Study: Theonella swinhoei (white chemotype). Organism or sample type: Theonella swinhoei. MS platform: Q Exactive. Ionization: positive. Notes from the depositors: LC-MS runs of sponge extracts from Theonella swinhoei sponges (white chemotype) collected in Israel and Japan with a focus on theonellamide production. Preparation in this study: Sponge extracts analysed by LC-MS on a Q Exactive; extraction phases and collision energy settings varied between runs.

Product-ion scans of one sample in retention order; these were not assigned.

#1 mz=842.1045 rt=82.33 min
(117.0913, 10000)
(157.1223, 2593)
(175.1331, 5811)
(233.1743, 2598)
(331.2075, 2144)
(389.2505, 6343)
(447.2930, 8506)
(505.3342, 6753)
(563.3771, 8203)
(564.3840, 2352)
(621.4175, 7603)
(622.4221, 3384)
(679.4594, 8364)
(680.4638, 2974)
(737.5007, 7705)
(738.5078, 4199)
(795.5432, 7598)
(796.5484, 2974)

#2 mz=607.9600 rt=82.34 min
(133.0860, 10000)
(157.1224, 4036)
(175.1328, 6909)
(177.1121, 1345)
(233.1745, 1984)
(285.0091, 2732)
(299.0606, 1259)
(313.1982, 1696)
(331.2085, 1875)
(355.0697, 2018)
(371.2398, 1028)
(389.2500, 5762)
(447.2928, 6509)
(487.3245, 1305)
(505.3340, 4695)
(506.3353, 1052)
(545.3698, 1102)
(563.3773, 4365)

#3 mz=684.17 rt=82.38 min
(157.1223, 4182)
(175.1328, 10000)
(233.1744, 5083)
(359.0277, 3159)
(389.2507, 5156)
(409.2652, 2448)
(438.2870, 2542)
(447.2925, 6572)
(467.3077, 2032)
(496.3290, 1921)
(505.3340, 6445)
(506.3382, 1752)
(563.3762, 6724)
(564.3802, 1801)
(621.4175, 6836)
(622.4216, 3010)
(679.4591, 7524)
(680.4622, 2793)

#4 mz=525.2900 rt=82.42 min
(227.1999, 290)
(375.8104, 419)
(377.8054, 589)
(389.8067, 266)
(403.7841, 260)
(407.8167, 1875)
(408.8173, 661)
(420.8080, 1689)
(421.8099, 345)
(422.8031, 2458)
(425.8270, 2537)
(426.8278, 1024)
(427.8277, 380)
(443.8371, 511)
(481.8158, 832)
(482.8178, 358)
(483.8168, 251)
(525.2856, 10000)

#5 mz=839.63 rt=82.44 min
(175.1328, 10000)
(233.1741, 4875)
(389.2498, 4446)
(438.2877, 2976)
(447.2924, 6382)
(467.3079, 2388)
(496.3284, 3103)
(505.3343, 6831)
(525.3514, 2876)
(554.3713, 3188)
(563.3759, 7114)
(583.3929, 2196)
(621.4165, 7529)
(641.4353, 2260)
(679.4588, 7822)
(737.5002, 7715)
(795.5420, 8999)
(796.5499, 2306)

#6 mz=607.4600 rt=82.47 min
(133.0860, 8364)
(157.1224, 4976)
(175.1329, 10000)
(177.1121, 2004)
(219.2107, 1024)
(233.1747, 4617)
(285.0089, 1581)
(313.1978, 1062)
(331.2084, 2108)
(355.0694, 1021)
(371.2400, 1466)
(389.2503, 5752)
(409.2665, 1021)
(447.2920, 5669)
(505.3344, 4780)
(563.3768, 4844)
(564.3791, 1106)
(605.3992, 1139)

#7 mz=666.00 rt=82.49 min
(157.1224, 4897)
(175.1328, 10000)
(233.1744, 4651)
(313.1971, 2544)
(331.2085, 2869)
(359.0280, 4355)
(371.2400, 2046)
(389.2502, 8257)
(429.2811, 1748)
(438.2865, 1455)
(447.2926, 9458)
(467.3049, 1738)
(505.3340, 7715)
(506.3361, 1859)
(563.3756, 7065)
(564.3771, 1584)
(621.4180, 6450)
(622.4208, 1600)

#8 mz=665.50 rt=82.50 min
(157.1223, 4531)
(175.1328, 10000)
(233.1742, 4348)
(313.1961, 1361)
(331.2094, 1421)
(359.0282, 2827)
(389.2503, 4531)
(409.2653, 1028)
(438.2864, 1560)
(439.2025, 1351)
(447.2922, 5161)
(495.2660, 2974)
(496.2675, 1427)
(505.3342, 4971)
(545.3659, 1056)
(563.3764, 4233)
(621.4193, 3931)
(663.4623, 5054)

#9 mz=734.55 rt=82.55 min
(157.1224, 3650)
(159.1381, 1127)
(175.1329, 10000)
(176.1362, 859)
(184.0733, 1482)
(233.1746, 4832)
(291.2156, 786)
(389.2507, 1716)
(447.2924, 2274)
(505.3340, 2421)
(525.3508, 755)
(563.3775, 2622)
(564.3817, 735)
(621.4183, 2352)
(622.4223, 707)
(679.4600, 2805)
(680.4611, 1115)
(699.4755, 717)

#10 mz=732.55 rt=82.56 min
(157.1224, 3232)
(159.1380, 854)
(173.1173, 578)
(175.1329, 10000)
(176.1369, 1046)
(184.0734, 1791)
(215.1639, 517)
(233.1747, 4329)
(234.1782, 504)
(291.2157, 981)
(389.2483, 759)
(447.2915, 927)
(505.3365, 1099)
(563.3757, 1239)
(621.4158, 1545)
(679.4607, 1683)
(730.0029, 2141)
(730.5042, 1168)

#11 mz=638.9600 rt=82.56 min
(157.1223, 3623)
(175.1329, 8892)
(233.1745, 3879)
(313.1979, 2664)
(331.2090, 3469)
(371.2405, 1750)
(389.2506, 8667)
(390.2543, 1893)
(447.2924, 10000)
(448.2966, 2524)
(503.3186, 1653)
(505.3340, 9062)
(506.3372, 2405)
(561.3629, 1671)
(563.3769, 7642)
(564.3797, 1836)
(621.4180, 6309)
(622.4238, 2050)

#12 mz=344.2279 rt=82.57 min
(87.0447, 439)
(89.0603, 10000)
(90.0635, 450)
(98.9846, 3281)
(133.0860, 3945)
(134.0893, 245)
(174.9922, 449)
(177.1122, 441)

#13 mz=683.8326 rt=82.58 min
(149.0235, 1608)
(157.1223, 4165)
(175.1329, 10000)
(233.1747, 5215)
(285.0093, 1978)
(359.0282, 3440)
(389.2503, 4624)
(438.2874, 1769)
(447.2925, 6055)
(467.3080, 1902)
(496.3295, 1920)
(505.3343, 5537)
(563.3766, 5615)
(564.3818, 1632)
(621.4180, 6099)
(622.4202, 2217)
(679.4600, 6753)
(680.4639, 2490)

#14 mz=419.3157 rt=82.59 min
(57.0707, 3059)
(59.0500, 405)
(71.0863, 6157)
(72.0896, 288)
(85.1018, 2993)
(86.1050, 271)
(89.0602, 826)
(121.0650, 1311)
(129.0186, 446)
(130.1594, 441)
(133.0863, 242)
(149.0233, 10000)
(150.0268, 930)
(157.0127, 226)
(165.0906, 263)
(175.9876, 214)
(185.0805, 303)

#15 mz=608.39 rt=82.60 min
(133.0860, 7056)
(157.1222, 4768)
(175.1329, 10000)
(233.1745, 3745)
(285.0089, 3003)
(313.1980, 2162)
(331.2079, 2598)
(355.0691, 2695)
(371.2402, 1620)
(389.2507, 8813)
(390.2530, 1655)
(429.2839, 1548)
(447.2923, 9253)
(503.3193, 1599)
(505.3341, 7280)
(506.3344, 1594)
(563.3759, 5781)
(564.3834, 1538)

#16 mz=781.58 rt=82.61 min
(175.1328, 10000)
(233.1745, 4338)
(291.2156, 1238)
(331.2087, 1305)
(389.2502, 3733)
(438.2852, 1382)
(447.2927, 5630)
(467.3084, 1259)
(496.3297, 1289)
(505.3342, 5479)
(554.3688, 1343)
(563.3762, 5308)
(621.4174, 5361)
(622.4196, 1213)
(679.4595, 6357)
(680.4605, 1533)
(737.5009, 5830)
(738.5024, 1455)

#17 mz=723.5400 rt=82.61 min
(157.1223, 4641)
(175.1328, 10000)
(176.1361, 1213)
(233.1744, 4556)
(331.2083, 1427)
(389.2504, 4009)
(409.2653, 1196)
(438.2872, 1930)
(447.2926, 5659)
(467.3074, 1639)
(496.3286, 1525)
(505.3339, 5483)
(563.3757, 5352)
(564.3818, 1224)
(621.4172, 5015)
(622.4223, 1400)
(679.4590, 5322)
(680.4608, 1674)

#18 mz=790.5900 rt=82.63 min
(175.1329, 10000)
(176.1359, 1020)
(233.1745, 4985)
(291.2163, 1466)
(389.2496, 850)
(447.2921, 833)
(505.3352, 1058)
(563.3757, 828)
(621.4142, 1002)
(679.4608, 1394)
(737.5045, 1770)
(757.5193, 1194)
(758.0209, 1074)
(758.5146, 893)
(787.5421, 925)
(788.0425, 6880)
(788.5447, 4099)
(789.0427, 1096)

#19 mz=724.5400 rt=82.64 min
(157.1222, 3647)
(175.1328, 8271)
(233.1745, 3838)
(313.1979, 2388)
(331.2085, 2561)
(371.2396, 1935)
(389.2502, 7280)
(447.2925, 10000)
(448.2952, 2152)
(496.3288, 1927)
(505.3340, 9082)
(506.3389, 2249)
(563.3761, 8662)
(564.3801, 2054)
(621.4178, 7471)
(622.4216, 2418)
(679.4592, 8667)
(680.4627, 3398)

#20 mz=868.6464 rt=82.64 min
(157.1222, 4744)
(159.1383, 1388)
(173.1174, 469)
(175.1329, 10000)
(176.1364, 1263)
(233.1741, 3779)
(234.1786, 410)
(251.1860, 409)
(309.2264, 472)
(389.2486, 1323)
(447.2908, 1544)
(505.3358, 1726)
(563.3768, 1976)
(621.4168, 2238)
(679.4636, 2754)
(737.4984, 2346)
(795.5459, 2588)
(853.5981, 1974)

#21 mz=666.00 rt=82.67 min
(157.1222, 4041)
(175.1328, 10000)
(233.1744, 4912)
(313.1974, 2035)
(331.2080, 3137)
(359.0268, 2815)
(371.2391, 1777)
(389.2503, 9067)
(438.2859, 1582)
(447.2919, 9341)
(448.2945, 1759)
(503.3202, 1467)
(505.3336, 8965)
(561.3595, 1586)
(563.3762, 8491)
(564.3776, 1583)
(603.4066, 1465)
(621.4176, 7710)

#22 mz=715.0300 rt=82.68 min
(149.0233, 1120)
(157.1222, 4500)
(159.1380, 884)
(175.1329, 10000)
(227.2003, 8872)
(228.2034, 463)
(233.1745, 4888)
(234.1776, 478)
(291.2162, 1078)
(309.2267, 484)
(389.2497, 1361)
(447.2918, 1930)
(505.3349, 1776)
(563.3778, 1478)
(564.3783, 782)
(621.4152, 1943)
(679.4591, 2338)
(713.5270, 698)

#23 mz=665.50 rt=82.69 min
(157.1223, 4570)
(159.1381, 1013)
(175.1328, 10000)
(176.1361, 1058)
(233.1743, 4182)
(313.1976, 1277)
(331.2093, 1539)
(359.0279, 2705)
(389.2507, 3962)
(438.2873, 1094)
(447.2925, 5132)
(467.3066, 1183)
(495.2631, 1895)
(505.3342, 4719)
(563.3762, 5156)
(621.4180, 4495)
(622.4236, 1086)
(663.4603, 2173)

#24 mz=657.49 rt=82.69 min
(149.0231, 1608)
(157.1222, 5356)
(159.1382, 591)
(175.1328, 10000)
(176.1363, 1142)
(177.1126, 646)
(227.2003, 4525)
(233.1744, 4346)
(291.2158, 588)
(389.2501, 1472)
(441.2956, 1569)
(447.2928, 2999)
(505.3337, 3567)
(563.3774, 2432)
(564.3762, 696)
(621.4192, 3266)
(622.4238, 544)
(655.3416, 1222)

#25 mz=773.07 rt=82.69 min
(175.1329, 10000)
(176.1361, 1074)
(233.1746, 4673)
(234.1773, 854)
(291.2157, 1091)
(309.2265, 789)
(383.2049, 1616)
(389.2507, 1244)
(413.2641, 820)
(447.2925, 1766)
(505.3339, 1649)
(563.3749, 2026)
(621.4162, 1885)
(622.4229, 745)
(679.4600, 2435)
(737.4980, 2537)
(738.5038, 817)
(771.4855, 8037)

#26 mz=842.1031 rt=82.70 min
(117.0912, 9034)
(157.1223, 2354)
(175.1327, 5121)
(331.2090, 2481)
(389.2506, 7060)
(447.2923, 8684)
(448.2989, 2459)
(505.3339, 10000)
(563.3752, 9315)
(564.3797, 3744)
(621.4185, 9097)
(622.4231, 3516)
(679.4596, 8653)
(680.4628, 3915)
(737.5018, 9042)
(738.5057, 4579)
(795.5446, 8668)
(796.5438, 4202)

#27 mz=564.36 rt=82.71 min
(133.0859, 3572)
(172.0941, 1453)
(173.0784, 380)
(177.1119, 711)
(389.8059, 930)
(403.7846, 814)
(405.8229, 961)
(407.8164, 6387)
(408.8176, 370)
(418.8123, 444)
(423.8326, 1422)
(424.8334, 380)
(425.8269, 10000)
(426.8285, 589)
(443.8377, 2379)
(463.8049, 834)
(479.8214, 723)
(481.8161, 5557)

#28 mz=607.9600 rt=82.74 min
(133.0860, 7002)
(157.1224, 5029)
(175.1329, 10000)
(177.1120, 1545)
(233.1744, 4312)
(285.0089, 2343)
(313.1985, 2242)
(331.2095, 2258)
(355.0710, 1722)
(371.2397, 1175)
(389.2502, 7739)
(429.2798, 1273)
(447.2924, 7754)
(503.3192, 1343)
(505.3342, 6665)
(561.3605, 1426)
(563.3764, 6138)
(564.3785, 1469)

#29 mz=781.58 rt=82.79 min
(175.1328, 10000)
(233.1745, 5269)
(331.2081, 1266)
(389.2506, 4204)
(409.2661, 1409)
(447.2920, 4885)
(467.3074, 1550)
(496.3294, 1465)
(505.3335, 5205)
(525.3502, 1315)
(554.3716, 1586)
(563.3759, 5391)
(621.4180, 5225)
(622.4223, 1306)
(679.4592, 5996)
(680.4628, 1838)
(737.5010, 5781)
(738.5037, 1732)

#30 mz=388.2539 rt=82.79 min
(57.0707, 233)
(71.0863, 220)
(73.0475, 694)
(87.0446, 420)
(89.0602, 10000)
(90.0635, 456)
(91.0583, 441)
(101.0601, 407)
(111.0442, 624)
(129.0547, 1108)
(133.0860, 3916)
(134.0887, 291)
(147.0655, 248)
(177.1120, 422)
(225.0429, 267)
(285.0092, 563)

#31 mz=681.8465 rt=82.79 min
(157.1221, 2139)
(175.1328, 5405)
(233.1745, 2930)
(291.2158, 747)
(359.0282, 748)
(389.2503, 1857)
(447.2924, 2917)
(448.2961, 676)
(495.2652, 2729)
(496.2693, 1267)
(505.3342, 2908)
(506.3366, 734)
(551.3266, 1059)
(563.3762, 2944)
(564.3792, 915)
(621.4178, 3015)
(622.4216, 918)
(679.4595, 10000)

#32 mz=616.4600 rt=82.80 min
(133.0859, 2468)
(149.0236, 725)
(157.1223, 3167)
(172.0947, 839)
(175.1328, 7856)
(176.1360, 748)
(227.2002, 2705)
(233.1743, 3157)
(313.2734, 987)
(341.3055, 751)
(413.2649, 927)
(441.2972, 1274)
(447.2928, 1032)
(505.3340, 941)
(563.3806, 1037)
(613.9182, 2568)
(614.3417, 10000)
(614.4211, 713)

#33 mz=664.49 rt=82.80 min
(157.1223, 4512)
(159.1380, 944)
(175.1329, 10000)
(176.1362, 938)
(233.1744, 4067)
(251.1855, 799)
(291.2159, 1049)
(309.2271, 823)
(367.2689, 982)
(389.2503, 2052)
(438.2877, 815)
(447.2924, 2598)
(467.3072, 989)
(495.2657, 2178)
(505.3338, 2634)
(563.3754, 2430)
(621.4183, 2595)
(622.4244, 777)

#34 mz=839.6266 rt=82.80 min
(117.0913, 10000)
(157.1222, 3091)
(175.1328, 5415)
(233.1743, 2253)
(331.2086, 1610)
(389.2510, 3997)
(447.2924, 5317)
(505.3344, 5352)
(525.3527, 1381)
(563.3762, 5449)
(621.4180, 6733)
(622.4237, 1523)
(679.4610, 6665)
(680.4642, 1738)
(737.5026, 7051)
(738.5049, 2205)
(795.5430, 6602)
(796.5495, 2053)

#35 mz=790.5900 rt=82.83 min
(175.1329, 10000)
(176.1362, 875)
(227.2010, 817)
(233.1747, 5449)
(291.2169, 1255)
(389.2511, 1183)
(447.2909, 1541)
(505.3325, 1117)
(563.3770, 1581)
(621.4194, 1616)
(622.4211, 850)
(679.4607, 1849)
(737.5007, 2162)
(757.5215, 964)
(758.0221, 1182)
(788.0430, 7705)
(788.5444, 3032)
(789.0334, 1168)

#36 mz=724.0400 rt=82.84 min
(157.1222, 3286)
(175.1329, 9468)
(233.1747, 4275)
(313.1977, 2188)
(331.2086, 2423)
(371.2397, 1605)
(389.2505, 6626)
(447.2929, 10000)
(448.2945, 1564)
(467.3080, 1935)
(496.3297, 2061)
(505.3340, 9341)
(563.3760, 8306)
(583.3883, 1362)
(621.4183, 8174)
(622.4205, 1932)
(679.4603, 9209)
(680.4651, 2422)

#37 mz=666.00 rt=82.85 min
(157.1222, 4089)
(175.1329, 10000)
(233.1742, 4387)
(313.1983, 2427)
(331.2080, 2268)
(359.0275, 3877)
(371.2396, 1483)
(389.2506, 7236)
(447.2920, 9233)
(448.2965, 1538)
(495.2647, 1764)
(505.3343, 8926)
(561.3593, 1598)
(563.3769, 6860)
(564.3811, 1350)
(621.4175, 7217)
(622.4188, 1753)
(663.4650, 1832)

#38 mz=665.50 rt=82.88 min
(157.1224, 3999)
(175.1329, 10000)
(176.1365, 1127)
(233.1748, 3882)
(331.2085, 1202)
(359.0277, 3140)
(389.2510, 4768)
(409.2650, 1315)
(447.2927, 6348)
(495.2621, 1642)
(496.3288, 1567)
(505.3339, 4888)
(525.3487, 1382)
(563.3762, 5176)
(612.4119, 1158)
(621.4177, 5483)
(622.4228, 1278)
(663.4605, 1724)

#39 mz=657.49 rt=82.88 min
(149.0233, 917)
(157.1223, 5316)
(159.1380, 1064)
(175.1328, 10000)
(176.1362, 846)
(227.2003, 2143)
(233.1743, 4353)
(291.2165, 982)
(331.2076, 841)
(389.2500, 2307)
(441.2965, 866)
(447.2921, 3262)
(505.3340, 3386)
(506.3382, 913)
(563.3759, 3423)
(564.3801, 846)
(621.4185, 3692)
(622.4222, 1083)

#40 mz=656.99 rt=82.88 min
(149.0233, 1266)
(157.1224, 5653)
(159.1381, 1125)
(175.1328, 10000)
(176.1363, 1032)
(227.2006, 2875)
(233.1741, 4829)
(234.1784, 867)
(291.2162, 1257)
(331.2084, 816)
(389.2501, 1501)
(441.2967, 905)
(447.2938, 2119)
(505.3339, 3035)
(563.3763, 2498)
(564.3823, 459)
(621.4184, 2446)
(655.3469, 1010)

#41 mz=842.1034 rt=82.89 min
(117.0913, 10000)
(157.1222, 2991)
(175.1328, 5913)
(389.2510, 5708)
(447.2929, 7061)
(448.2947, 2263)
(505.3338, 7241)
(506.3377, 2244)
(563.3768, 7393)
(564.3795, 2588)
(621.4179, 7432)
(622.4209, 2620)
(679.4601, 9131)
(680.4615, 3333)
(737.5015, 7510)
(738.5089, 3394)
(795.5427, 6855)
(796.5464, 3083)

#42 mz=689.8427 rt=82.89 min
(149.0228, 1372)
(157.1223, 4609)
(175.1328, 10000)
(176.1365, 1401)
(233.1744, 4653)
(331.2093, 1203)
(389.2504, 3376)
(413.2651, 1359)
(447.2920, 4321)
(505.3351, 4490)
(506.3368, 1259)
(563.3765, 4075)
(621.4185, 4214)
(622.4226, 1833)
(679.4590, 5044)
(680.4643, 1534)
(687.4694, 2676)
(687.8021, 2612)

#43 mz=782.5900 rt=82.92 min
(175.1329, 10000)
(233.1744, 4553)
(313.1984, 1957)
(331.2084, 2421)
(389.2507, 6372)
(447.2922, 8252)
(448.2952, 1617)
(505.3345, 7178)
(506.3363, 1646)
(563.3768, 7988)
(564.3807, 2113)
(621.4179, 8906)
(622.4208, 2573)
(661.4508, 1243)
(679.4594, 8022)
(680.4620, 3049)
(737.5021, 8184)
(738.5049, 3149)

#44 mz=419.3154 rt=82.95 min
(57.0707, 2939)
(59.0499, 505)
(71.0863, 6240)
(72.0896, 324)
(85.1018, 2930)
(86.1052, 204)
(89.0603, 1019)
(93.0704, 204)
(121.0651, 1500)
(129.0182, 366)
(130.1591, 693)
(133.0861, 335)
(149.0233, 10000)
(150.0267, 890)
(165.0912, 389)
(175.9881, 304)
(185.0799, 255)
(218.0346, 280)

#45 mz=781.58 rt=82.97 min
(173.1174, 667)
(175.1330, 10000)
(176.1364, 1036)
(215.1639, 644)
(233.1747, 4702)
(234.1774, 728)
(251.1854, 677)
(291.2158, 1005)
(309.2271, 781)
(367.2680, 709)
(389.2506, 1614)
(447.2913, 2091)
(505.3348, 2206)
(563.3764, 1868)
(621.4185, 2661)
(679.4597, 1897)
(680.4633, 800)
(737.5009, 2465)

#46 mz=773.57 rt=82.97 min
(175.1328, 10000)
(176.1360, 839)
(233.1744, 5132)
(234.1782, 928)
(291.2158, 1113)
(367.2681, 723)
(383.2025, 825)
(389.2505, 1835)
(447.2915, 2378)
(505.3348, 2544)
(506.3355, 710)
(563.3752, 2368)
(621.4172, 3103)
(679.4590, 2847)
(680.4639, 859)
(737.5015, 2325)
(738.5051, 1054)
(771.4862, 1932)

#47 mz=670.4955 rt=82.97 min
(157.1223, 4046)
(175.1328, 10000)
(227.2003, 9669)
(233.1743, 4826)
(285.0089, 1268)
(331.2085, 1165)
(359.0282, 1083)
(361.0266, 1105)
(389.2505, 3129)
(390.2538, 1108)
(447.2919, 4112)
(448.2953, 1303)
(505.3339, 3626)
(506.3373, 1736)
(563.3760, 3532)
(564.3787, 1338)
(621.4178, 3638)
(622.4212, 1538)

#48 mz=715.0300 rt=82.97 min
(149.0234, 948)
(157.1222, 4119)
(159.1377, 942)
(173.1170, 659)
(175.1327, 10000)
(176.1362, 865)
(227.2003, 7593)
(233.1744, 4558)
(291.2151, 1184)
(309.2262, 671)
(367.2681, 784)
(389.2513, 1292)
(447.2916, 1849)
(505.3346, 1709)
(563.3765, 1429)
(621.4167, 1669)
(679.4601, 2018)
(680.4615, 663)

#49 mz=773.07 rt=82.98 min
(175.1328, 10000)
(176.1361, 790)
(233.1746, 4778)
(291.2161, 1294)
(309.2259, 427)
(367.2684, 999)
(383.2038, 1759)
(389.2490, 1177)
(413.2643, 701)
(447.2935, 1646)
(505.3340, 1549)
(506.3349, 707)
(563.3749, 2087)
(621.4196, 2507)
(679.4589, 1958)
(737.4985, 2224)
(738.4982, 796)
(771.4848, 5610)

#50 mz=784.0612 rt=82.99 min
(115.0756, 6738)
(117.0912, 10000)
(157.1223, 2588)
(175.1328, 4844)
(233.1742, 1783)
(331.2083, 1774)
(389.2505, 4883)
(447.2923, 5815)
(505.3336, 5566)
(506.3368, 1753)
(563.3760, 5142)
(564.3793, 1913)
(621.4175, 5767)
(622.4229, 1794)
(679.4589, 4656)
(680.4641, 2313)
(737.5012, 4956)
(738.5033, 1989)

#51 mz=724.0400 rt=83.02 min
(157.1222, 4343)
(175.1328, 10000)
(233.1745, 5068)
(313.1981, 2211)
(331.2091, 2378)
(371.2405, 1848)
(389.2500, 6606)
(409.2667, 1633)
(429.2825, 1530)
(438.2867, 1517)
(447.2921, 8823)
(505.3337, 7896)
(563.3756, 7261)
(564.3797, 1581)
(621.4175, 7832)
(622.4211, 1907)
(679.4590, 7729)
(680.4634, 2097)

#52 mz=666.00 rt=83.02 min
(157.1223, 4868)
(175.1328, 10000)
(233.1743, 4458)
(313.1978, 2213)
(331.2088, 2383)
(359.0283, 4504)
(371.2393, 1772)
(389.2505, 7168)
(409.2663, 1489)
(438.2874, 1711)
(447.2925, 9175)
(448.2974, 1581)
(467.3065, 1797)
(505.3342, 8296)
(506.3371, 1643)
(563.3760, 7349)
(621.4175, 6602)
(622.4194, 1956)

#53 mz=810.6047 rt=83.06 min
(115.0756, 7236)
(116.0793, 546)
(117.0912, 10000)
(118.0948, 558)
(133.0860, 436)
(157.1222, 3079)
(159.1380, 672)
(175.1328, 5703)
(176.1359, 439)
(233.1743, 2368)
(389.2499, 900)
(447.2923, 952)
(505.3380, 921)
(563.3752, 1350)
(621.4156, 1307)
(679.4565, 1250)
(737.5002, 1326)
(795.5428, 1156)

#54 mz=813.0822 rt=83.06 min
(115.0756, 6875)
(117.0912, 10000)
(157.1223, 3201)
(175.1328, 4885)
(233.1745, 2242)
(389.2500, 5220)
(447.2924, 7031)
(505.3338, 6772)
(563.3762, 5825)
(564.3773, 2281)
(621.4185, 7153)
(622.4203, 2181)
(679.4605, 6611)
(680.4636, 2473)
(737.5023, 6187)
(738.5052, 2834)
(795.5422, 4854)
(796.5422, 2673)

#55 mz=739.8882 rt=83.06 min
(157.1222, 1859)
(175.1328, 4829)
(233.1745, 2578)
(291.2160, 593)
(299.0614, 1335)
(359.0278, 723)
(389.2500, 1777)
(447.2923, 2559)
(448.2948, 645)
(505.3344, 2664)
(506.3366, 653)
(563.3759, 2644)
(564.3785, 838)
(621.4181, 3089)
(622.4194, 943)
(679.4596, 3369)
(680.4623, 1111)
(737.5013, 10000)

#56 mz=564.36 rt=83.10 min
(117.0913, 829)
(133.0859, 2993)
(144.1746, 642)
(172.0943, 3474)
(175.1330, 579)
(177.1120, 636)
(389.8052, 863)
(403.7853, 790)
(405.8227, 789)
(407.8166, 5908)
(413.2652, 677)
(423.8323, 1503)
(425.8270, 10000)
(426.8285, 465)
(443.8378, 2651)
(463.8042, 717)
(479.8212, 799)
(481.8160, 5752)

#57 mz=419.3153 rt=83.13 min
(57.0707, 2915)
(59.0500, 223)
(71.0863, 6167)
(72.0897, 378)
(85.1018, 3162)
(89.0603, 532)
(121.0650, 717)
(129.0185, 300)
(149.0233, 10000)
(150.0267, 987)
(165.0911, 214)

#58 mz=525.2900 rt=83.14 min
(227.2005, 403)
(375.8112, 677)
(377.8055, 1171)
(389.8059, 455)
(404.7901, 556)
(407.8165, 2683)
(408.8177, 966)
(420.8081, 2324)
(421.8098, 439)
(422.8032, 4570)
(425.8270, 3533)
(426.8280, 1399)
(427.8280, 598)
(443.8376, 729)
(481.8163, 1250)
(482.8183, 538)
(483.8170, 451)
(525.2856, 10000)

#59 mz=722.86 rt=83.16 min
(157.1223, 4634)
(159.1381, 1097)
(175.1329, 10000)
(176.1364, 1199)
(233.1746, 4451)
(389.2502, 2205)
(409.2671, 1321)
(438.2864, 1279)
(447.2928, 3147)
(467.3059, 1205)
(496.3300, 1103)
(505.3337, 3474)
(563.3756, 2881)
(564.3792, 1050)
(621.4185, 3511)
(622.4218, 1375)
(679.4589, 3870)
(680.4632, 1431)

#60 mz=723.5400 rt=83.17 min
(157.1223, 4480)
(175.1329, 10000)
(233.1744, 4744)
(331.2090, 1584)
(389.2505, 5176)
(438.2868, 2372)
(447.2923, 6021)
(467.3069, 1659)
(496.3285, 1624)
(505.3343, 6636)
(525.3503, 1957)
(554.3702, 1500)
(563.3758, 5703)
(621.4183, 5342)
(622.4228, 1677)
(679.4589, 6758)
(680.4639, 2045)
(721.4770, 1560)
